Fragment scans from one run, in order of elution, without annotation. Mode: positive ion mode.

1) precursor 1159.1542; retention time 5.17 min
# Peak m/z,INTENSITY
120.0831,1218
197.1293,1100
199.1096,1372
200.1427,1064
226.1241,1003
227.1061,5102
308.2000,1187
326.1755,3996
327.1756,972
341.1852,2297
342.1870,2021
409.2497,1080
427.2773,1028
455.2657,1760
472.3024,1019
475.2291,9999
476.2314,2226
477.2318,1105
537.3141,1351
583.3344,5654
584.3345,2544
603.2860,1289
638.3618,2215
639.3608,1019
730.9662,1100
809.4300,1059
865.4891,1182
908.5098,1182
933.5539,1463
1032.6251,2881
1033.6355,1228
1057.5530,7031
1058.5541,4047
1059.5519,1412
1152.7241,967
1156.6200,978

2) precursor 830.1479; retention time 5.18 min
# Peak m/z,INTENSITY
86.0992,3557
136.0780,5756
169.1368,6625
183.1512,3069
197.1305,2859
211.1460,4326
227.1067,1919
231.1731,8305
269.1308,1821
292.1348,2336
299.1415,3662
309.1277,2124
310.2193,2258
317.1537,3401
327.1395,4685
345.1530,3740
363.1645,1736
405.2323,1821
410.2123,6293
411.2188,2590
421.1784,2103
440.2262,9999
441.2305,1814
441.3131,3191
458.2334,3493
472.2394,1722
476.2464,2553
523.3018,5170
524.3049,2541
535.2941,2549
553.3080,7968
554.3153,2605
571.3174,2279
711.3974,2215
712.4100,1849
716.3801,1954

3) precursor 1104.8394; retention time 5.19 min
# Peak m/z,INTENSITY
86.0993,657
110.0738,421
136.0777,1278
159.0960,610
183.1533,591
197.1318,560
201.1259,490
227.1038,606
244.1317,2499
245.1238,1328
246.1223,440
251.1397,784
279.1368,715
281.1581,730
299.1620,680
309.1490,641
313.1530,429
323.1740,502
326.1747,587
340.1629,510
341.1872,9999
342.1894,2193
360.1973,954
380.1872,614
395.2426,564
408.2213,502
415.2394,494
425.2682,421
453.2595,691
455.2692,440
475.2292,599
488.2580,1089
526.2812,510
583.3314,1344
673.3497,490
1083.5996,564

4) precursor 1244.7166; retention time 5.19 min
# Peak m/z,INTENSITY
211.1465,2464
299.1478,2087
317.1529,1813
326.1757,1806
327.1373,4091
341.1886,2027
345.1479,2242
363.1598,1758
410.2162,5483
422.2122,2863
440.2254,9730
441.2269,2942
441.3134,6747
442.3170,2380
458.2374,2040
476.2476,2817
523.2979,5346
535.2962,3156
553.3122,9999
554.3130,3288
583.3328,2392
589.3293,2063
716.3793,2954
844.4265,1974
898.5597,1741
973.4796,4689
974.4855,2356
1094.6921,1872
1151.7061,4294
1152.7188,2607
1217.1981,2854
1217.7007,2446
1218.2018,2165
1235.2003,2871
1235.7134,2267
1244.7151,3296

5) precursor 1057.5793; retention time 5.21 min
# Peak m/z,INTENSITY
197.1317,1878
199.1106,1616
227.1051,5517
245.1178,4006
249.1309,1455
279.1388,1211
296.2009,2724
309.1498,1345
326.1754,3620
327.1608,1883
340.1670,3039
341.1877,1402
342.1866,3091
378.2045,1557
391.2363,1222
395.2677,1479
408.2169,2110
409.2491,1656
427.2785,1215
444.2402,1377
453.2517,1692
455.2705,2851
456.2739,1241
472.2979,1850
475.2295,7323
476.2311,1344
537.3100,2136
571.2865,1286
583.3317,9999
584.3335,3933
620.3515,1451
638.3589,4956
639.3621,1248
933.5510,1349
1032.6204,2103
1033.6274,1725

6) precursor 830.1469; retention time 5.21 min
# Peak m/z,INTENSITY
70.0687,2566
86.0991,4616
136.0784,4294
169.1365,6044
183.1520,3679
188.0941,2008
197.1312,4145
211.1461,4094
231.1742,7675
258.1113,2448
269.1324,2527
292.1338,2318
297.1267,2676
299.1417,3069
309.1264,2331
317.1534,3186
324.2331,1975
327.1382,7148
345.1468,4145
363.1580,1924
376.2190,1904
410.2134,5991
422.2130,3257
440.2225,9921
441.2294,3032
441.3139,2474
458.2337,5024
523.2998,5756
535.3002,3213
553.3103,9999
554.3010,2234
571.3193,3200
589.3294,2331
711.4011,2306
716.3693,2829
730.9642,2247

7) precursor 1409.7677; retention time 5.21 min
# Peak m/z,INTENSITY
199.1105,950
227.1064,3672
245.1168,2158
296.2014,566
326.1748,3430
342.1893,1108
409.2480,672
453.2548,736
455.2727,1553
472.3017,584
475.2291,9999
476.2313,2074
477.2284,822
537.3099,656
555.3353,587
583.3314,7406
584.3363,2610
585.3376,633
603.2867,798
638.3594,1423
639.3618,633
682.4017,832
728.4047,586
809.4338,578
827.4419,1922
828.4443,1025
834.4823,592
891.4698,662
908.4940,706
933.5585,635
1032.6245,2654
1033.6249,1361
1057.5535,4653
1058.5559,2771
1059.5488,1044
1060.5586,827

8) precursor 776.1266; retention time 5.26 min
# Peak m/z,INTENSITY
70.0683,769
86.0989,3383
120.0827,2400
136.0774,2102
169.1348,1396
181.0979,715
183.1516,1916
191.1202,4792
192.1229,751
197.1303,1054
199.1838,671
211.1467,1511
219.1149,9999
220.1174,1542
227.1780,819
231.1738,4831
232.1756,785
249.1623,774
258.1113,1335
287.1775,745
292.1332,1977
293.1365,625
310.2170,641
332.2003,9682
333.2032,2024
405.2215,934
417.2918,933
421.1761,1188
441.3135,749
445.2863,3342
446.2906,992
495.2672,623
608.3500,1440
654.3756,630
711.4012,1520
736.4105,778

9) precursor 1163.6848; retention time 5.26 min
# Peak m/z,INTENSITY
120.0825,760
136.0771,742
191.1198,1363
211.1465,931
219.1148,4680
258.1106,812
263.1423,1376
292.1326,1180
332.2010,9999
333.2043,1938
360.1960,4445
361.1993,1098
405.2154,959
417.2903,967
421.1768,1424
441.3126,3698
442.3129,693
445.2858,5810
446.2898,1600
495.2673,1183
534.2609,743
580.3546,1238
608.3517,2656
609.3525,1279
736.4127,2092
737.4136,1243
865.4556,4748
866.4575,2435
898.5594,881
1048.1066,713
1048.6019,977
1061.5787,961
1094.6860,1021
1151.7050,2381
1152.7114,1694
1163.6886,5898

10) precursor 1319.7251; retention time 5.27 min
# Peak m/z,INTENSITY
245.1162,9999
246.1196,1036
296.1998,543
340.1666,1198
342.1844,922
355.1656,824
356.1503,585
365.2244,461
373.1760,840
378.2041,585
395.2700,540
408.2126,505
453.2525,969
455.2686,1207
456.2728,556
472.2973,550
486.2717,459
555.3373,590
583.3298,5712
584.3363,1966
609.3452,769
610.3477,493
638.3579,1639
639.3572,571
682.4008,537
827.4396,5903
828.4412,2473
829.4453,519
851.4355,491
864.4657,536
926.5155,669
933.5530,663
1032.6187,2668
1033.6190,956
1034.6310,455
1040.5626,538

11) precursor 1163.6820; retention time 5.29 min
# Peak m/z,INTENSITY
120.0810,988
191.1192,1282
211.1459,1460
219.1158,4834
258.1068,1195
263.1416,2795
292.1332,1205
332.1995,9999
333.2006,1774
340.1621,1123
341.1900,1007
360.1944,9984
361.1985,2929
405.2174,1537
417.2926,1080
421.1784,1841
441.3125,3003
445.2855,4172
446.2910,1383
537.3121,1002
580.3495,1094
608.3520,2505
609.3568,1075
625.3762,1027
638.3626,1335
736.4118,1811
737.4166,1152
865.4568,3830
866.4623,2352
898.5518,1219
1032.6180,1224
1033.6172,1219
1048.6072,940
1151.7118,1643
1152.7091,1697
1163.6862,4548

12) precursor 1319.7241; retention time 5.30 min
# Peak m/z,INTENSITY
70.0676,641
226.1189,727
245.1158,9999
246.1183,1222
340.1653,968
341.1697,622
342.1880,822
355.1645,617
356.1512,749
373.1748,1266
374.1784,566
395.2669,717
408.2093,742
409.2494,732
444.2415,688
453.2491,1300
455.2683,2185
472.2946,732
537.3064,571
571.2882,558
583.3292,7035
584.3353,2678
609.3422,917
610.3598,641
638.3568,1564
682.4039,566
827.4377,6088
828.4412,2981
829.4450,563
834.4821,759
864.4626,1007
926.4986,688
933.5520,781
1032.6139,2495
1033.6165,1207
1049.5643,563

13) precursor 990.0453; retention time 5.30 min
# Peak m/z,INTENSITY
120.0817,1105
136.0786,1598
169.1326,724
183.1504,771
197.1311,829
211.1469,677
217.1362,685
245.1162,9999
246.1202,1554
281.1247,696
296.1975,1007
299.1414,663
313.1520,663
327.1566,746
337.2291,1351
340.1690,1246
342.1828,1992
355.1648,804
365.2214,1127
395.2691,746
408.2158,928
409.2505,649
426.2248,873
453.2515,1946
455.2693,1449
472.3018,663
537.3126,826
571.2834,649
583.3304,4267
584.3315,1808
609.3467,1102
638.3530,2312
827.4429,2130
828.4430,1257
933.5457,862
977.5883,688

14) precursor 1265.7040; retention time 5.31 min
# Peak m/z,INTENSITY
201.1255,561
245.1156,9999
246.1186,1023
296.2002,424
300.1941,1139
308.1978,492
340.1653,1089
341.1837,576
342.1835,1048
355.1650,658
373.1733,714
409.2491,589
453.2475,602
455.2694,1202
463.2576,589
472.2986,723
537.3089,523
555.3347,535
583.3295,5815
584.3325,1922
585.3321,505
609.3447,501
638.3575,1640
639.3597,523
682.4020,663
707.3858,606
827.4377,4050
828.4396,1857
829.4404,424
926.5061,415
933.5486,536
968.0283,641
968.5381,574
1032.6190,1910
1033.6244,892
1071.5961,631

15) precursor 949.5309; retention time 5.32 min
# Peak m/z,INTENSITY
120.0823,524
169.1352,502
173.1303,518
197.1288,925
201.1247,1976
226.1183,739
245.1151,9999
246.1201,1446
296.2001,784
300.1939,2214
308.2003,609
312.1701,507
340.1653,1810
342.1838,1885
365.2222,1420
373.1797,505
409.2487,667
425.2583,544
427.2743,519
453.2473,879
455.2682,1720
456.2722,949
463.2616,898
472.2969,698
486.2716,649
537.3070,943
555.3315,729
583.3314,4428
584.3306,1719
609.3438,676
620.3412,710
638.3543,1627
639.3616,640
827.4384,2673
828.4440,1073
933.5532,822

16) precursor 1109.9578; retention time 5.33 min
# Peak m/z,INTENSITY
136.0752,450
197.1312,400
201.1236,511
227.1064,416
244.1313,339
263.1409,3083
296.1991,686
300.1931,851
308.1993,347
326.1803,384
340.1642,972
341.1834,925
342.1877,339
360.1946,9999
361.1992,1867
362.2041,387
395.2697,368
409.2506,628
453.2520,810
459.2651,750
463.2607,570
475.2302,554
537.3119,456
609.3374,421
610.3591,347
638.3589,1261
639.3574,397
707.3814,646
834.4770,376
933.5524,522
968.0335,345
968.5342,395
969.0422,342
1032.6234,1548
1033.6196,871
1034.6322,363

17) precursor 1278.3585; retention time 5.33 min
# Peak m/z,INTENSITY
136.0736,543
173.1309,734
201.1245,1564
204.0893,561
245.1156,9999
246.1191,1533
300.1940,4004
301.1979,573
340.1653,1671
341.1829,2101
342.1868,573
356.1522,787
365.2284,555
373.1764,1026
397.2477,620
409.2434,519
415.2336,597
455.2658,943
463.2594,1301
555.3441,1038
583.3262,3008
584.3267,1510
638.3522,549
682.3920,698
707.3851,585
827.4350,2405
828.4359,984
927.4841,531
941.0042,1157
941.5185,1295
942.0214,752
949.4995,662
968.5504,555
1032.6182,853
1042.5551,704
1278.3490,710

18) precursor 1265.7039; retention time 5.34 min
# Peak m/z,INTENSITY
217.1356,543
226.1220,590
244.1301,518
245.1158,9999
246.1185,821
296.2000,700
300.1945,1121
308.1985,619
340.1647,1360
341.1869,818
342.1826,1329
355.1677,573
365.2215,484
373.1752,558
409.2531,759
453.2456,835
455.2708,1332
456.2726,583
463.2589,543
472.2961,599
496.3159,476
555.3318,607
583.3288,5463
584.3292,1811
638.3530,1644
639.3589,537
682.3973,664
707.3852,556
827.4376,4387
828.4403,1476
933.5516,533
968.0363,471
968.5391,740
1032.6191,1774
1033.6249,829
1071.5951,628

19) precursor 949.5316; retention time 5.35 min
# Peak m/z,INTENSITY
101.0725,870
120.0835,1218
136.0783,1448
169.1364,1011
173.1322,2102
183.1513,959
197.1316,1283
201.1253,2463
211.1467,903
212.1064,912
219.1362,823
226.1188,908
245.1154,9999
246.1203,1152
296.1638,893
296.1958,1157
300.1941,1946
308.1968,1044
326.1760,1016
340.1632,1876
342.1841,1701
365.2233,1485
392.1999,1194
453.2533,1523
455.2701,1861
456.2741,1255
463.2548,828
475.2263,1561
491.2668,936
519.2966,832
537.3085,837
583.3309,4272
584.3330,1730
638.3579,2110
827.4353,1787
828.4432,926

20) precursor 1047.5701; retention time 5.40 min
# Peak m/z,INTENSITY
197.1305,2137
199.1090,1742
212.1036,1411
227.1040,6391
249.1279,2242
281.1270,1999
296.2011,1608
299.1394,1891
326.1740,5458
337.2261,3073
340.1625,3457
342.1826,1734
365.2206,2374
378.2056,1429
408.2162,2455
409.2422,1567
425.2578,1455
453.2482,3081
455.2660,2187
456.2733,1246
475.2251,9999
476.2298,2834
537.3040,1423
571.2755,1435
583.3286,8744
584.3279,2832
609.3391,2483
610.3525,1551
638.3529,5019
639.3602,1380
809.4193,1608
864.4642,2208
908.4976,1903
933.5444,1794
1032.6150,3361
1033.6178,2336

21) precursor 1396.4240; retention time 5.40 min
# Peak m/z,INTENSITY
199.1075,687
227.1037,2261
249.1265,556
326.1729,2578
340.1643,953
342.1854,912
395.2668,640
408.2165,560
409.2477,781
453.2484,1199
455.2678,1247
472.2902,543
475.2256,9999
476.2278,2136
477.2274,799
537.3063,649
555.3324,590
583.3287,5995
584.3320,2044
603.2910,819
604.2883,553
607.2938,542
609.3457,1067
638.3562,2108
682.3989,618
864.4641,826
908.4942,692
933.5424,819
934.5485,605
1032.6171,2566
1033.6206,1765
1034.6173,692
1040.5499,663
1057.5465,5122
1058.5469,2715
1059.5479,970

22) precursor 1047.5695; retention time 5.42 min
# Peak m/z,INTENSITY
120.0828,1499
197.1316,1559
199.1097,2683
227.1041,6713
245.1289,1827
249.1292,1600
281.1265,2208
296.1992,2204
299.1372,2257
326.1743,5400
337.2256,2197
340.1647,3798
342.1841,2890
365.2208,2544
378.2021,1611
394.2099,2156
408.2150,2103
409.2203,1443
412.2207,1666
453.2502,3750
455.2698,3454
475.2246,9999
476.2279,3296
555.3333,1467
571.2808,1810
583.3270,8564
584.3320,3247
609.3425,2551
610.3470,1701
638.3524,3110
639.3624,1994
809.4249,1806
864.4602,2358
933.5485,2298
1032.6176,4448
1033.6246,2184

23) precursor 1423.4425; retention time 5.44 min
# Peak m/z,INTENSITY
201.1232,1998
227.1043,4023
300.1940,2103
326.1739,5995
340.1597,2820
342.1841,1758
395.2711,2519
409.2432,1725
455.2677,2551
457.2115,1797
463.2624,1758
514.2349,2337
537.3107,2084
583.3276,9999
584.3309,2981
609.3412,2148
613.3037,2890
620.3468,1966
638.3568,7446
639.3575,2585
707.3805,2447
718.3535,4206
719.3508,2605
908.4849,1830
933.5419,2551
968.0265,2330
968.5268,2057
1032.6143,5781
1033.6172,3469
1034.6188,2103
1071.5909,2408
1072.5920,2350
1195.6366,2084
1300.6753,6694
1301.6791,3132
1302.6827,2103

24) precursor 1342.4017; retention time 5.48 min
# Peak m/z,INTENSITY
199.1093,1068
201.1254,931
227.1029,4065
228.1072,841
249.1282,897
296.1990,933
300.1916,1429
308.1979,836
326.1731,4074
340.1641,1209
342.1807,897
365.2185,936
409.2476,1089
453.2488,1221
455.2679,1705
463.2567,984
472.2961,864
475.2244,9999
476.2256,2115
537.3048,810
583.3267,6113
584.3255,2737
603.2808,991
609.3453,1066
610.3511,818
638.3547,2768
639.3517,1014
707.3769,1042
908.4920,810
933.5437,887
1032.6088,2778
1033.6243,1300
1057.5431,4001
1058.5448,2507
1059.5446,1135
1071.5962,929

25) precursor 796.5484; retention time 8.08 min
# Peak m/z,INTENSITY
184.0706,1495
365.1067,819
796.5485,9999

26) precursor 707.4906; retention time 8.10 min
# Peak m/z,INTENSITY
184.0733,1686
365.1088,240
644.0036,228
707.4908,9999

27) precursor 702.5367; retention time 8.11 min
# Peak m/z,INTENSITY
89.0607,6825
133.0851,9999
177.1091,5034
184.0740,9125
685.5031,4050
702.5381,3320

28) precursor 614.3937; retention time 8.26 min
# Peak m/z,INTENSITY
89.0633,813
188.1000,524
614.3948,9999

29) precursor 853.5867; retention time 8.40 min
# Peak m/z,INTENSITY
853.5856,9999

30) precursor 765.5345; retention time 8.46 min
# Peak m/z,INTENSITY
184.0723,407
283.2286,213
393.2604,9999
394.2654,2420
395.2657,471
765.5314,2311

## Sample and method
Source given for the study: food metagenome
MS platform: maXis
Preparation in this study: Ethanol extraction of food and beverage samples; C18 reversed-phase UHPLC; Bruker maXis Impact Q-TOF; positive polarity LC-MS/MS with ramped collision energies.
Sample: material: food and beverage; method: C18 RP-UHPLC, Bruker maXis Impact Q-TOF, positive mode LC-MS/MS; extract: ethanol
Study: Global Foodomics dataset 3500
